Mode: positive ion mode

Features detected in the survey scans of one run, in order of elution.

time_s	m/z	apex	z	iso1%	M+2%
947	593.587	2.5e1	-	-	-
947	688.671	1.8e1	-	-	-
947	715.189	1.7e1	-	-	-
947	136.024	1.3e1	-	-	-
947	149.025	1.2e1	-	-	-
947	553.546	2.5e1	-	-	-
947	537.515	2.3e1	-	-	-
947	635.624	1.7e1	-	-	-
947	633.604	1.4e1	-	-	-
947	102.088	1.1e1	-	-	-
947	125.975	6.6e0	-	-	-
948	616.584	2.6e1	-	-	-
948	551.534	2.4e1	-	-	-
948	567.570	2.4e1	-	-	-
948	510.503	2.3e1	-	-	-
948	702.685	1.3e1	-	-	-
948	111.707	6.1e0	-	-	-
948	560.519	2.4e1	-	-	-
949	524.521	3.4e1	-	-	-
949	114.015	1.4e1	-	-	-
949	663.678	1.2e1	-	-	-
949	454.434	5.1e0	-	-	-
949	186.983	3.6e1	-	-	-
949	626.672	2.1e1	-	-	-
949	698.674	1.1e1	-	-	-
949	575.434	9.9e0	-	-	-
949	734.747	6.1e0	-	-	-
950	245.889	3.6e1	-	-	-
950	590.572	3.2e1	-	-	-
950	552.546	3.5e1	-	-	-
950	565.557	1.8e1	-	-	-
950	665.665	1.3e1	-	-	-
950	359.240	1.0e1	-	-	-
950	256.921	7.1e0	-	-	-
950	442.440	5.2e0	-	-	-
951	146.987	3.5e1	-	-	-
951	138.977	2.2e1	-	-	-
951	600.570	1.6e1	-	-	-
951	136.030	1.4e1	-	-	-
951	703.664	1.2e1	-	-	-
951	613.536	1.0e1	-	-	-
951	582.591	3.0e1	-	-	-
951	520.489	2.2e1	-	-	-
951	273.170	1.6e1	-	-	-
951	559.522	1.5e1	-	-	-
952	636.650	3.3e1	-	-	-
952	588.559	2.9e1	-	-	-
952	563.534	2.7e1	-	-	-
952	498.505	1.6e1	-	-	-
952	539.547	1.5e1	-	-	-
952	625.658	1.5e1	-	-	-
952	648.640	3.1e1	-	-	-
952	245.883	3.0e1	-	-	-
952	584.599	1.6e1	-	-	-
953	630.596	2.9e1	-	-	-
953	506.468	1.0e1	-	-	-
953	622.639	3.3e1	-	-	-
953	618.604	2.8e1	-	-	-
953	601.575	1.7e1	-	-	-
953	149.030	1.0e1	-	-	-
953	102.079	1.0e1	-	-	-
954	484.486	1.5e1	-	-	-
954	470.472	1.2e1	-	-	-
954	513.534	1.0e1	-	-	-
954	643.607	6.4e0	-	-	-
954	131.537	5.1e0	-	-	-
954	621.615	2.4e1	-	-	-
954	520.500	2.3e1	-	-	-
955	526.543	2.8e1	-	-	-
955	607.607	2.6e1	-	-	-
955	652.678	1.7e1	-	-	-
955	535.516	1.5e1	-	-	-
955	112.091	1.4e1	-	-	-
955	561.515	1.4e1	-	-	-
955	641.598	1.2e1	-	-	-
955	544.483	9.1e0	-	-	-
955	505.443	8.1e0	-	-	-
955	660.645	2.1e1	-	-	-
955	539.547	1.5e1	-	-	-
955	124.085	7.1e0	-	-	-
955	285.911	7.1e0	-	-	-
955	625.546	6.1e0	-	-	-
955	158.972	6.1e0	-	-	-
956	284.915	3.5e1	-	-	-
956	622.625	3.0e1	-	-	-
956	686.658	1.6e1	-	-	-
956	663.676	1.5e1	-	-	-
956	494.486	1.4e1	3	107	-
956	136.025	1.2e1	-	-	-
956	100.958	1.1e1	-	-	-
956	286.909	2.1e1	-	-	-
956	525.513	1.8e1	-	-	-
956	115.966	1.7e1	-	-	-
956	600.557	1.7e1	-	-	-
956	101.012	1.6e1	-	-	-
956	684.643	1.6e1	-	-	-
956	670.626	1.4e1	-	-	-
957	101.513	1.9e1	-	-	-
957	674.663	1.6e1	-	-	-
957	572.525	1.3e1	-	-	-
957	140.964	1.2e1	-	-	-
957	687.644	1.2e1	-	-	-
957	728.715	1.1e1	-	-	-
957	500.518	1.1e1	-	-	-
957	105.957	8.1e0	-	-	-
957	540.554	3.3e1	-	-	-
957	618.610	3.2e1	-	-	-
957	616.578	2.9e1	-	-	-
957	145.959	2.4e1	-	-	-
957	142.992	2.1e1	-	-	-
957	555.578	1.9e1	-	-	-
957	518.485	1.1e1	-	-	-
957	718.728	8.0e0	-	-	-
958	413.269	1.8e1	-	-	-
958	534.496	1.8e1	-	-	-
958	690.670	1.5e1	-	-	-
958	532.494	1.3e1	-	-	-
958	124.091	6.1e0	-	-	-
958	1003.256	4.1e0	-	-	-
958	538.536	3.7e1	-	-	-
958	646.627	2.6e1	-	-	-
958	593.581	2.6e1	-	-	-
958	229.139	7.5e0	-	-	-
958	158.968	5.1e0	-	-	-
959	186.984	2.9e1	-	-	-
959	644.609	2.1e1	-	-	-
959	542.574	1.8e1	-	-	-
959	302.903	6.1e0	-	-	-
959	110.019	1.7e1	-	-	-
959	570.595	1.4e1	-	-	-
960	588.550	2.9e1	-	-	-
960	496.498	1.9e1	-	-	-
960	623.634	1.7e1	-	-	-
960	531.391	9.1e0	-	-	-
960	492.459	7.8e0	-	-	-
960	103.959	2.7e1	-	-	-
960	630.610	2.3e1	-	-	-
960	539.535	1.9e1	-	-	-
960	535.513	1.6e1	-	-	-
960	743.694	7.1e0	-	-	-
960	503.444	6.1e0	-	-	-
961	632.626	2.8e1	-	-	-
961	541.563	1.8e1	-	-	-
961	101.509	1.7e1	-	-	-
961	707.498	1.0e1	-	-	-
961	618.597	3.3e1	-	-	-
961	598.637	1.6e1	-	-	-
962	547.501	1.1e1	-	-	-
962	100.965	8.9e0	-	-	-
962	537.508	1.9e1	-	-	-
962	339.347	1.9e1	-	-	-
962	301.153	1.6e1	-	-	-
962	452.427	7.1e0	-	-	-
963	536.525	3.4e1	-	-	-
963	636.642	3.4e1	-	-	-
963	610.625	2.9e1	-	-	-
963	676.669	2.2e1	-	-	-
963	672.654	1.8e1	-	-	-
963	549.512	1.6e1	-	-	-
963	648.643	3.3e1	1	43	-
963	546.503	2.2e1	-	-	-
963	673.637	9.1e0	-	-	-
964	568.585	3.6e1	-	-	-
964	632.600	2.9e1	-	-	-
964	577.559	2.1e1	-	-	-
964	600.554	1.3e1	-	-	-
965	644.612	2.4e1	-	-	-
965	484.503	1.9e1	-	-	-
965	494.472	1.5e1	-	-	-
965	114.021	7.1e0	-	-	-
965	146.983	3.6e1	-	-	-
965	223.992	3.1e1	-	-	-
965	136.021	1.8e1	-	-	-
965	675.681	1.5e1	-	-	-
966	534.515	2.6e1	-	-	-
966	157.091	1.4e1	-	-	-
966	700.676	1.0e1	-	-	-
966	604.580	3.3e1	-	-	-
966	634.620	3.1e1	-	-	-
966	182.196	2.0e1	-	-	-
966	142.991	1.6e1	-	-	-
966	339.340	1.5e1	-	-	-
966	730.721	1.2e1	-	-	-
966	640.663	1.1e1	-	-	-
966	100.961	6.1e0	-	-	-
967	582.605	3.5e1	-	-	-
967	524.527	3.0e1	-	-	-
967	637.649	2.1e1	-	-	-
967	678.690	1.8e1	-	-	-
967	645.612	1.2e1	-	-	-
967	149.937	7.1e0	-	-	-
967	101.964	5.1e0	-	-	-
967	140.996	3.7e1	-	-	-
967	646.626	2.6e1	-	-	-
967	115.962	1.6e1	-	-	-
967	716.704	1.2e1	-	-	-
968	310.319	3.3e1	-	-	-
968	660.640	2.4e1	-	-	-
968	628.581	2.0e1	-	-	-
968	101.506	1.4e1	-	-	-
